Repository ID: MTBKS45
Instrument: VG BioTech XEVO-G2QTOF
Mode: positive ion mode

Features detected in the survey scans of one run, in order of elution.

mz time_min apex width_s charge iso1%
279.162 11.05 3.4e2 0 - -
503.332 11.05 3.3e2 2 - -
251.183 11.05 3.1e2 2 - -
487.362 11.05 4.3e2 1 - -
723.466 11.05 3.6e2 1 - -
103.076 11.05 3.4e2 1 - -
353.326 11.05 2.9e2 3 - -
452.383 11.05 6.1e2 1 - -
111.017 11.05 2.6e2 1 - -
599.407 11.05 4.1e2 1 - -
660.516 11.05 4.0e2 1 - -
103.955 11.05 2.8e2 2 - -
747.560 11.06 3.2e2 1 - -
465.371 11.06 4.2e2 1 1 24
553.430 11.06 3.4e2 1 - -
112.086 11.06 3.3e2 1 - -
199.178 11.06 3.0e2 3 - -
679.448 11.06 3.6e2 2 - -
249.206 11.06 5.2e2 3 - -
251.188 11.06 3.4e2 2 - -
363.315 11.06 3.0e2 1 - -
355.284 11.06 4.6e2 3 - -
487.354 11.06 3.1e2 1 - -
459.320 11.06 3.1e2 0 - -
422.362 11.07 4.2e2 2 - -
465.388 11.07 5.3e2 2 - -
635.414 11.07 4.6e2 2 - -
439.391 11.07 4.4e2 1 - -
591.376 11.07 4.0e2 1 - -
636.417 11.07 3.7e2 1 - -
465.381 11.07 6.4e2 3 1 30
399.322 11.07 3.3e2 1 - -
466.413 11.07 3.0e2 2 - -
334.300 11.07 2.6e2 1 - -
279.158 11.07 3.3e2 1 - -
439.375 11.07 3.3e2 1 - -
415.287 11.07 3.2e2 1 - -
510.434 11.07 3.7e2 2 - -
452.403 11.07 3.2e2 1 - -
175.133 11.07 2.9e2 1 - -
790.591 11.08 4.1e2 1 1 54
509.407 11.08 4.0e2 2 - -
422.381 11.08 3.4e2 1 - -
465.372 11.08 3.9e2 1 - -
484.414 11.08 3.2e2 1 - -
615.499 11.08 6.4e2 1 - -
378.335 11.08 4.2e2 1 - -
703.541 11.08 5.2e2 2 - -
710.213 11.08 4.0e2 1 - -
452.392 11.08 2.8e2 2 - -
195.126 11.08 2.6e2 0 - -
361.240 11.09 4.5e2 0 - -
655.282 11.09 3.7e2 1 - -
271.187 11.09 2.7e2 1 - -
207.164 11.09 2.7e2 1 - -
151.097 11.09 4.2e2 2 - -
663.470 11.09 3.6e2 0 - -
747.564 11.09 2.9e2 1 - -
395.356 11.09 3.0e2 1 - -
273.171 11.09 2.7e2 1 - -
371.254 11.10 2.7e2 3 - -
422.382 11.10 5.0e2 2 - -
207.159 11.10 3.1e2 1 - -
488.359 11.10 2.9e2 1 - -
102.128 11.10 2.7e2 0 - -
503.341 11.10 6.2e2 1 - -
710.202 11.10 5.8e2 1 1 48
229.142 11.10 2.7e2 2 - -
679.440 11.10 6.2e2 4 - -
361.235 11.10 5.9e2 1 1 36
415.276 11.10 5.3e2 1 1 31
394.357 11.10 4.6e2 1 - -
130.159 11.10 3.4e2 1 - -
575.403 11.10 3.4e2 1 - -
659.498 11.10 3.2e2 1 1 60
723.461 11.11 4.2e2 2 - -
746.549 11.11 3.5e2 0 - -
636.424 11.11 3.1e2 2 - -
352.316 11.11 3.4e2 1 - -
591.383 11.11 6.3e2 1 - -
271.189 11.11 5.0e2 3 - -
391.285 11.11 3.1e2 1 1 37
679.432 11.12 4.0e2 1 1 70
575.415 11.12 4.5e2 2 - -
592.393 11.12 3.6e2 4 1 34
111.019 11.12 3.1e2 1 - -
619.430 11.12 2.7e2 1 - -
723.467 11.13 4.3e2 3 - -
273.171 11.13 4.2e2 2 - -
465.377 11.13 5.0e2 1 - -
488.367 11.13 2.8e2 1 - -
615.475 11.13 3.3e2 2 - -
548.369 11.13 3.2e2 1 - -
422.354 11.13 3.1e2 1 - -
249.209 11.13 3.9e2 1 - -
207.159 11.13 3.4e2 2 - -
636.416 11.13 3.2e2 4 - -
746.565 11.13 3.2e2 1 - -
195.122 11.13 2.7e2 2 - -
273.167 11.13 5.5e2 4 - -
422.387 11.13 4.3e2 0 1 37
229.143 11.13 3.4e2 1 - -
531.383 11.14 5.1e2 4 - -
465.383 11.14 4.0e2 2 - -
767.488 11.14 3.0e2 3 - -
509.415 11.14 3.0e2 1 - -
371.261 11.14 3.1e2 1 - -
394.351 11.14 4.6e2 3 - -
355.285 11.14 4.5e2 1 - -
378.332 11.14 3.9e2 4 - -
547.350 11.14 3.2e2 1 - -
328.265 11.14 3.2e2 1 - -
504.338 11.15 3.8e2 2 - -
182.190 11.15 5.2e2 2 - -
400.308 11.15 4.2e2 1 - -
444.339 11.15 3.6e2 5 - -
421.345 11.15 2.7e2 1 - -
355.281 11.15 4.7e2 2 - -
249.207 11.15 3.4e2 3 - -
422.361 11.15 3.0e2 1 - -
466.406 11.15 3.2e2 1 - -
439.385 11.16 4.8e2 3 - -
548.360 11.16 3.7e2 1 1 40
273.163 11.16 3.5e2 1 - -
245.118 11.16 3.1e2 2 - -
702.542 11.16 4.0e2 1 - -
158.098 11.16 2.6e2 0 - -
130.160 11.16 3.8e2 1 - -
338.342 11.16 3.4e2 2 - -
352.326 11.16 2.8e2 1 - -
229.141 11.17 3.1e2 2 - -
794.243 11.17 6.0e2 1 - -
354.283 11.17 4.8e2 1 - -
399.318 11.17 4.2e2 1 - -
371.262 11.17 3.6e2 2 - -
636.417 11.17 3.8e2 2 - -
112.086 11.17 3.5e2 0 - -
315.255 11.17 3.4e2 1 - -
615.479 11.17 3.3e2 1 - -
422.379 11.17 3.3e2 1 - -
548.368 11.17 3.2e2 1 - -
199.178 11.17 3.0e2 1 - -
355.287 11.18 5.2e2 1 - -
592.395 11.18 4.1e2 1 - -
271.189 11.18 5.0e2 0 - -
635.430 11.18 6.2e2 1 - -
702.533 11.18 3.4e2 2 - -
215.127 11.18 4.9e2 1 - -
614.499 11.19 5.0e2 1 - -
422.384 11.19 3.8e2 1 - -
615.498 11.19 3.3e2 2 - -
182.195 11.19 3.0e2 1 - -
1243.548 11.19 3.9e2 1 - -
391.285 11.19 3.5e2 4 - -
592.386 11.19 2.8e2 1 - -
504.351 11.19 2.7e2 2 - -
643.253 11.19 4.3e2 2 - -
271.191 11.19 6.1e2 2 - -
723.484 11.19 3.9e2 1 - -
207.162 11.19 2.9e2 1 - -
421.354 11.19 4.0e2 1 - -
531.388 11.19 3.7e2 2 - -
130.158 11.19 3.3e2 1 - -
636.425 11.19 3.3e2 1 - -
1240.526 11.19 2.7e2 1 - -
643.261 11.20 3.8e2 1 - -
592.403 11.20 3.3e2 1 - -
375.220 11.20 3.1e2 1 - -
287.159 11.20 2.9e2 1 - -
658.500 11.20 4.0e2 1 1 55
115.087 11.20 3.2e2 1 - -
199.181 11.20 2.7e2 1 - -
623.287 11.20 6.2e2 1 - -
149.024 11.21 5.6e2 2 - -
170.094 11.21 3.3e2 1 - -
371.263 11.21 4.3e2 1 - -
249.205 11.21 3.1e2 1 - -
359.245 11.21 2.8e2 1 - -
371.252 11.22 3.7e2 1 - -
256.260 11.22 3.4e2 1 - -
548.366 11.22 2.9e2 2 - -
487.359 11.22 5.5e2 4 - -
421.355 11.22 3.6e2 2 - -
242.284 11.22 2.8e2 1 - -
702.540 11.22 2.8e2 3 - -
679.440 11.23 5.6e2 6 - -
265.257 11.23 4.3e2 2 1 27
793.249 11.23 3.4e2 3 - -
256.265 11.23 2.8e2 2 - -
504.331 11.23 3.7e2 2 - -
505.335 11.23 3.4e2 2 - -
265.254 11.25 4.4e2 3 1 27
336.326 11.25 2.8e2 3 - -
215.126 11.25 4.5e2 3 - -
289.143 11.25 4.2e2 4 - -
102.128 11.25 4.0e2 4 - -
438.384 11.25 3.6e2 1 1 43
187.126 11.25 3.2e2 3 - -
217.106 11.26 4.1e2 3 - -
115.085 11.26 3.3e2 2 - -
